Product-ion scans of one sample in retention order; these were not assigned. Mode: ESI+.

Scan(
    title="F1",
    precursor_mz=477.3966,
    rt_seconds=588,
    mzs=np.array([132.984,166.048,207.090,233.035,254.244,274.295,328.001,365.196,372.394,395.319,396.328,474.311,475.311,475.344]),
    intensities=np.array([60,53,58,61,49,58,81,68,68,56,49,72,69,100])
)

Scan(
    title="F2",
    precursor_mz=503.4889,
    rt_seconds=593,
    mzs=np.array([158.967,176.962,230.931,286.950,320.863,388.843,420.828,422.941,436.268,465.349,466.328,500.522,501.341,501.390]),
    intensities=np.array([36,46,37,37,61,82,40,43,45,37,46,49,100,50])
)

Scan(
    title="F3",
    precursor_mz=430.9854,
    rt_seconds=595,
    mzs=np.array([158.962,162.969,217.196,226.950,236.159,285.236,291.152,311.156,320.864,410.889,418.833,428.233,428.301,429.277]),
    intensities=np.array([13,8,8,100,9,7,9,8,7,10,8,7,12,10])
)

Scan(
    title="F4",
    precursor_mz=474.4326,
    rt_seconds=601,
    mzs=np.array([107.050,135.043,153.052,173.038,249.062,268.129,303.216,305.125,361.185,386.182,398.242,417.255,471.333,472.337]),
    intensities=np.array([32,31,32,29,46,31,32,46,46,30,42,100,37,61])
)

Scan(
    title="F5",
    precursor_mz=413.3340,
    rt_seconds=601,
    mzs=np.array([143.087,158.959,161.119,163.142,171.007,189.015,190.009,208.012,276.927,301.137,371.161,410.473,411.302,411.465]),
    intensities=np.array([33,33,37,33,45,60,37,34,40,97,66,100,36,77])
)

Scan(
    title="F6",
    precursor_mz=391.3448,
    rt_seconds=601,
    mzs=np.array([97.098,149.022,150.026,151.025,167.032,196.907,208.124,279.154,297.168,323.864,346.791,347.844,370.816,388.312]),
    intensities=np.array([9,100,10,9,16,9,10,7,11,10,7,13,7,9])
)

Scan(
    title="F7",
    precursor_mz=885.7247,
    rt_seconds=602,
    mzs=np.array([301.145,350.231,362.921,410.474,413.264,414.266,494.564,495.298,495.569,496.303,496.564,498.906,513.307,648.518]),
    intensities=np.array([8,4,5,5,39,16,58,100,21,36,7,4,6,5])
)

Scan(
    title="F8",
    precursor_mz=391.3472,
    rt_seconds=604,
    mzs=np.array([109.095,149.022,150.029,151.022,167.035,168.038,236.756,252.878,268.264,279.162,280.160,348.867,389.185,389.228]),
    intensities=np.array([3,100,16,3,20,7,3,3,4,8,3,3,3,3])
)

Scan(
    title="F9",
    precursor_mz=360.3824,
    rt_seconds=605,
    mzs=np.array([157.858,158.961,191.068,226.951,261.025,276.879,343.233,354.938]),
    intensities=np.array([29,100,33,53,34,31,23,29])
)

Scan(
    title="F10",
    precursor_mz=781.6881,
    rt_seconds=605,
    mzs=np.array([162.039,221.195,226.950,301.142,391.281,392.287,393.287,413.265,414.268,415.279,430.906,431.269,560.790,779.522]),
    intensities=np.array([5,5,6,9,100,19,6,98,28,7,8,5,5,5])
)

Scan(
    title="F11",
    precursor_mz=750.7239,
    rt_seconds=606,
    mzs=np.array([189.016,226.949,301.137,305.172,361.333,385.247,391.277,413.267,414.272,504.275,709.389,710.383,711.398,748.406]),
    intensities=np.array([14,10,12,10,13,12,26,100,41,11,12,16,18,11])
)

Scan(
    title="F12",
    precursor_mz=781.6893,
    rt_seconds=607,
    mzs=np.array([226.948,272.173,301.138,360.323,391.281,392.284,393.297,413.266,414.267,415.263,435.221,493.088,495.566,777.527]),
    intensities=np.array([16,9,17,6,79,29,10,100,39,6,7,8,7,7])
)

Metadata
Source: Cyanobacteria
MS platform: maXis
Preparation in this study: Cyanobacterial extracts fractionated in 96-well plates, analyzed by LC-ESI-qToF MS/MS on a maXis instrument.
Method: LC-ESI-qToF MS/MS, maXis
Title: Cyanobacteria
